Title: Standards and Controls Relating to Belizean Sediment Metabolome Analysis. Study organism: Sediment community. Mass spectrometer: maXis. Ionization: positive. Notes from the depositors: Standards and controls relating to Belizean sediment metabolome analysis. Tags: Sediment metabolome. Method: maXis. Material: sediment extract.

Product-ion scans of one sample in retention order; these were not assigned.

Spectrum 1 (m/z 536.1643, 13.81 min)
147.0643; 371 | 149.0455; 316 | 167.0574; 295 | 225.0447; 171 | 239.0993; 192 | 281.0516; 269 | 282.0467; 230 | 285.0211; 149 | 299.0622; 999 | 300.0627; 273 | 345.9739; 166 | 355.0665; 115 | 415.0354; 265 | 503.1053; 256 | 505.1033; 120 | 519.1309; 137 | 520.1624; 132 | 536.1647; 444

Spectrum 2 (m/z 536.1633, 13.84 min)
147.0711; 203 | 239.0952; 184 | 281.0481; 212 | 282.0516; 253 | 283.0257; 147 | 299.0587; 999 | 300.0628; 479 | 301.0640; 212 | 328.9615; 138 | 359.0235; 134 | 415.0373; 299 | 416.0603; 152 | 456.7999; 157 | 503.1016; 580 | 505.1014; 295 | 520.1370; 249 | 522.1282; 180 | 536.1640; 483

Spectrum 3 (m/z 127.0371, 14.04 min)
84.9596; 309 | 102.9568; 80 | 109.0304; 92 | 127.0366; 999

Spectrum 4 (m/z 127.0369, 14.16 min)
84.9563; 238 | 98.0587; 77 | 102.9689; 74 | 108.9835; 74 | 109.0229; 44 | 127.0361; 999

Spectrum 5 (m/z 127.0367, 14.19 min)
84.9583; 563 | 127.0383; 999

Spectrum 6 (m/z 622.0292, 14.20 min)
84.0425; 38 | 179.0416; 33 | 185.9452; 32 | 229.9129; 29 | 245.9156; 51 | 272.9348; 28 | 309.9648; 27 | 331.9412; 55 | 353.3855; 41 | 378.4072; 35 | 380.3637; 32 | 381.8799; 31 | 382.3513; 29 | 393.9742; 40 | 455.9870; 48 | 477.9890; 40 | 539.9983; 105 | 622.0334; 999

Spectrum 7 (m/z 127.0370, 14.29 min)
84.9581; 170 | 86.0164; 116 | 109.0292; 161 | 127.0354; 999

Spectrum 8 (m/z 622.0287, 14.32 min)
164.9531; 43 | 212.9310; 34 | 216.1275; 36 | 225.9283; 39 | 229.9680; 36 | 241.9481; 36 | 289.9295; 51 | 329.9615; 45 | 331.9530; 76 | 334.9396; 40 | 398.9466; 39 | 407.8036; 37 | 411.2869; 43 | 415.9721; 40 | 481.7587; 37 | 540.0112; 120 | 541.0046; 62 | 622.0280; 999

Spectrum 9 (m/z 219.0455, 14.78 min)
140.9927; 98 | 150.9469; 71 | 153.9486; 75 | 172.1018; 83 | 183.0991; 71 | 191.0294; 143 | 196.9348; 71 | 200.0670; 113 | 201.1614; 60 | 203.1255; 64 | 212.9829; 98 | 219.0465; 999

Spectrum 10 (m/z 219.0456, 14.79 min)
135.8866; 82 | 141.0002; 203 | 166.1682; 89 | 171.9593; 107 | 191.9721; 64 | 194.9401; 153 | 196.9470; 64 | 201.0867; 71 | 201.1802; 82 | 208.0083; 57 | 214.9246; 78 | 219.0468; 999

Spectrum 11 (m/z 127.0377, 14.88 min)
84.9554; 349 | 109.0264; 160 | 127.0382; 999

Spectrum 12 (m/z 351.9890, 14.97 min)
92.0241; 132 | 106.0028; 78 | 121.0427; 101 | 135.0523; 167 | 136.0448; 97 | 149.0211; 78 | 161.1566; 93 | 163.0527; 140 | 165.0447; 105 | 166.0257; 159 | 247.9304; 202 | 259.8487; 93 | 290.9499; 999 | 291.9517; 120 | 292.9685; 109 | 308.9647; 113 | 308.9890; 113 | 310.9662; 78
